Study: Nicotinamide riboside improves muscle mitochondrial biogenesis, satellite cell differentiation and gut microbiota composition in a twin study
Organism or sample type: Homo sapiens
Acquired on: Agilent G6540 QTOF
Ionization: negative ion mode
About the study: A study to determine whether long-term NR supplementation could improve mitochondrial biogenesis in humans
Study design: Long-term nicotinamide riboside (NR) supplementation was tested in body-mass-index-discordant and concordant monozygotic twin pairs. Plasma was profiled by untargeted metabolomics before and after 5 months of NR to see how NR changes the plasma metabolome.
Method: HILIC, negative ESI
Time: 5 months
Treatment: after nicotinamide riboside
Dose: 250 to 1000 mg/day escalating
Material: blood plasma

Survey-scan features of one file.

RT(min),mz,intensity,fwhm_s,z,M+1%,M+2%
10.21,560.999,8.9e2,25,-,-,-
10.21,488.995,8.9e2,34,-,-,-
10.22,384.992,8.7e2,10,-,-,-
10.22,506.998,8.2e2,10,-,-,-
10.23,544.998,8.3e2,4,-,-,-
10.24,448.999,9.2e2,12,-,-,-
10.25,434.994,9.6e2,13,-,-,-
10.26,485.000,8.3e2,5,-,-,-
10.28,300.992,8.8e2,16,-,-,-
10.28,484.993,8.3e2,15,-,-,-
10.29,318.989,9.7e2,7,-,-,-
10.30,306.998,9.7e2,34,-,-,-
10.30,368.996,8.5e2,8,-,-,-
10.31,565.000,9.2e2,16,-,-,-
10.32,322.995,9.4e2,16,-,-,-
10.32,268.987,9.1e2,19,-,-,-
10.33,536.996,8.5e2,16,-,-,-
10.33,532.993,8.4e2,6,-,-,-
10.33,434.990,8.2e2,3,-,-,-
10.34,417.000,9.0e2,8,-,-,-
10.34,448.995,8.7e2,9,-,-,-
10.34,308.999,8.6e2,8,-,-,-
10.34,274.993,8.5e2,20,-,-,-
10.34,354.995,8.3e2,46,-,-,-
10.35,244.988,1.3e3,23,-,-,-
10.35,468.997,1.0e3,5,-,-,-
10.36,482.993,9.2e2,50,-,-,-
10.36,454.992,8.9e2,10,-,-,-
10.37,376.986,1.1e3,7,-,-,-
10.37,180.973,1.0e3,30,-,-,-
10.37,306.993,9.5e2,4,-,-,-
10.37,296.997,8.8e2,21,-,-,-
10.38,452.995,9.2e2,4,-,-,-
10.38,344.985,9.1e2,13,-,-,-
10.39,550.995,1.0e3,2,-,-,-
10.39,555.001,8.2e2,20,-,-,-
10.40,484.991,8.8e2,5,-,-,-
10.41,390.998,1.1e3,21,-,-,-
10.41,338.996,1.1e3,8,-,-,-
10.42,467.003,8.5e2,6,-,-,-
10.42,262.993,8.2e2,23,-,-,-
10.43,432.991,9.0e2,6,-,-,-
10.44,522.994,9.9e2,8,-,-,-
10.44,505.000,9.5e2,26,-,-,-
10.44,633.005,9.4e2,12,-,-,-
10.45,444.992,9.2e2,7,-,-,-
10.45,520.998,8.7e2,9,-,-,-
10.45,533.004,8.6e2,13,-,-,-
10.46,472.997,8.4e2,15,-,-,-
10.47,318.986,9.4e2,12,-,-,-
10.47,636.999,9.1e2,19,-,-,-
10.47,316.992,8.6e2,17,-,-,-
10.48,386.990,1.0e3,13,-,-,-
10.48,306.997,9.3e2,10,-,-,-
10.48,468.995,8.4e2,13,-,-,-
10.49,242.989,8.2e2,28,-,-,-
10.50,460.991,8.9e2,23,-,-,-
10.50,504.993,8.6e2,6,-,-,-
10.51,350.989,9.7e2,4,-,-,-
10.51,226.993,9.3e2,26,-,-,-
10.52,458.993,9.7e2,23,-,-,-
10.52,437.001,8.4e2,6,-,-,-
10.52,716.997,8.4e2,21,-,-,-
10.53,324.993,1.0e3,7,-,-,-
10.53,522.998,9.0e2,4,-,-,-
10.54,436.992,9.2e2,17,-,-,-
10.55,268.989,1.0e3,14,-,-,-
10.55,650.999,8.9e2,7,-,-,-
10.56,154.974,9.6e2,20,-,-,-
10.57,392.987,9.4e2,10,-,-,-
10.58,356.990,1.1e3,5,-,-,-
10.58,685.002,8.4e2,23,-,-,-
10.59,318.982,9.9e2,4,-,-,-
10.59,580.994,8.4e2,22,-,-,-
10.60,230.987,1.1e3,18,-,-,-
10.60,549.004,8.7e2,9,-,-,-
10.60,450.993,8.2e2,4,-,-,-
10.60,434.998,8.2e2,8,-,-,-
10.61,400.998,9.5e2,7,-,-,-
10.62,416.995,9.1e2,12,-,-,-
10.63,318.987,1.0e3,6,-,-,-
10.63,725.003,1.0e3,18,-,-,-
10.63,488.997,8.8e2,9,-,-,-
10.63,434.992,8.5e2,8,-,-,-
10.64,406.995,9.8e2,7,-,-,-
10.65,421.005,9.8e2,5,-,-,-
10.65,466.998,8.3e2,4,-,-,-
10.66,294.984,1.2e3,37,-,-,-
10.66,388.993,9.4e2,9,-,-,-
10.66,578.998,9.1e2,23,-,-,-
10.66,240.993,8.9e2,5,-,-,-
10.67,300.994,8.6e2,16,-,-,-
10.72,622.992,9.3e2,9,-,-,-
10.74,506.994,8.4e2,12,-,-,-
10.75,617.005,8.2e2,12,-,-,-
10.76,418.996,8.6e2,5,-,-,-
10.77,316.988,9.3e2,4,-,-,-
10.78,374.992,1.1e3,32,-,-,-
10.82,757.007,8.4e2,9,-,-,-
10.83,917.007,9.4e2,7,-,-,-
10.83,462.991,8.8e2,6,-,-,-
10.83,548.998,8.4e2,8,-,-,-
10.83,332.996,8.4e2,19,-,-,-
10.84,450.992,1.0e3,7,-,-,-
10.84,449.003,9.3e2,4,-,-,-
10.85,529.001,9.4e2,10,-,-,-
10.85,588.995,8.7e2,8,-,-,-
10.85,702.995,8.6e2,5,-,-,-
10.85,474.998,8.3e2,12,-,-,-
10.86,500.995,1.2e3,7,-,-,-
10.86,356.997,9.5e2,15,-,-,-
10.86,885.006,8.6e2,15,-,-,-
10.87,386.991,1.0e3,8,-,-,-
10.88,482.996,9.9e2,9,-,-,-
10.88,396.995,9.8e2,4,-,-,-
10.88,563.000,9.2e2,20,-,-,-
10.88,316.986,9.2e2,8,-,-,-
10.88,781.013,8.4e2,5,-,-,-
10.88,462.997,8.3e2,8,-,-,-
10.89,328.992,1.0e3,6,-,-,-
10.89,592.997,1.0e3,7,-,-,-
10.89,372.991,8.8e2,15,-,-,-
10.89,723.000,8.7e2,12,-,-,-
10.90,648.999,9.3e2,29,-,-,-
10.90,280.987,8.2e2,4,-,-,-
10.91,186.104,1.1e3,17,-,-,-
10.91,693.001,1.0e3,7,-,-,-
10.91,418.990,9.6e2,6,-,-,-
10.91,735.017,9.0e2,3,-,-,-
10.91,827.002,8.7e2,15,-,-,-
10.91,837.000,8.4e2,13,-,-,-
10.92,508.995,1.2e3,17,-,-,-
10.92,240.992,9.3e2,7,-,-,-
10.92,630.996,8.7e2,15,-,-,-
10.92,646.999,8.4e2,15,-,-,-
10.93,477.001,9.4e2,10,-,-,-
10.93,644.998,9.3e2,6,-,-,-
10.93,745.006,9.0e2,11,-,-,-
10.94,360.993,1.1e3,13,-,-,-
10.94,436.994,1.1e3,9,-,-,-
10.94,396.990,9.2e2,7,-,-,-
10.94,685.000,9.0e2,12,-,-,-
10.95,382.996,1.2e3,13,-,-,-
10.95,623.002,1.1e3,8,-,-,-
10.95,494.995,1.0e3,15,-,-,-
10.95,370.995,9.5e2,12,-,-,-
10.95,446.993,9.0e2,10,-,-,-
10.95,548.995,8.9e2,4,-,-,-
10.95,502.991,8.7e2,4,-,-,-
10.95,320.994,8.4e2,7,-,-,-
10.96,286.988,1.1e3,7,-,-,-
10.96,500.992,1.0e3,12,-,-,-
10.96,298.995,9.7e2,17,-,-,-
10.97,344.986,1.2e3,13,-,-,-
10.97,338.994,1.2e3,6,-,-,-
10.97,714.998,1.0e3,17,-,-,-
10.97,334.993,9.7e2,7,-,-,-
10.97,629.006,9.0e2,4,-,-,-
10.97,642.994,8.6e2,15,-,-,-
10.97,730.997,8.2e2,9,-,-,-
10.98,604.999,1.2e3,11,-,-,-
10.98,717.006,9.7e2,12,-,-,-
10.98,342.988,9.6e2,11,-,-,-
10.98,799.003,9.3e2,16,-,-,-
10.98,742.993,9.2e2,4,-,-,-
10.98,823.008,9.0e2,8,-,-,-
10.99,532.998,1.1e3,16,-,-,-
10.99,563.005,9.6e2,6,-,-,-
10.99,747.000,9.1e2,15,-,-,-
10.99,274.993,9.0e2,10,-,-,-
10.99,290.987,8.6e2,5,-,-,-
10.99,759.000,8.4e2,26,-,-,-
11.00,487.005,1.2e3,4,-,-,-
11.00,578.996,1.2e3,15,-,-,-
11.00,616.997,1.1e3,20,-,-,-
11.00,544.997,1.1e3,14,-,-,-
11.00,426.994,1.1e3,13,-,-,-
11.00,697.001,9.8e2,13,-,-,-
11.00,381.001,9.6e2,4,-,-,-
11.01,534.998,1.2e3,13,-,-,-
11.01,520.996,1.1e3,19,-,-,-
11.01,378.997,1.1e3,7,-,-,-
11.01,526.995,1.1e3,17,-,-,-
11.01,775.006,1.0e3,14,-,-,-
11.01,504.996,1.0e3,14,-,-,-
11.01,352.991,9.4e2,12,-,-,-
11.01,672.999,8.9e2,12,-,-,-
11.01,825.000,8.5e2,7,-,-,-
11.02,384.993,1.3e3,20,-,-,-
11.02,755.002,1.1e3,15,-,-,-
11.02,680.996,1.1e3,4,-,-,-
11.02,779.000,9.9e2,23,-,-,-
11.02,655.003,9.8e2,9,-,-,-
11.02,728.998,9.6e2,7,-,-,-
11.02,773.003,9.5e2,27,-,-,-
11.02,284.994,9.3e2,5,-,-,-
11.02,666.999,9.2e2,14,-,-,-
11.02,829.007,9.2e2,20,-,-,-
11.02,675.000,9.0e2,18,-,-,-
11.02,763.002,8.8e2,18,-,-,-
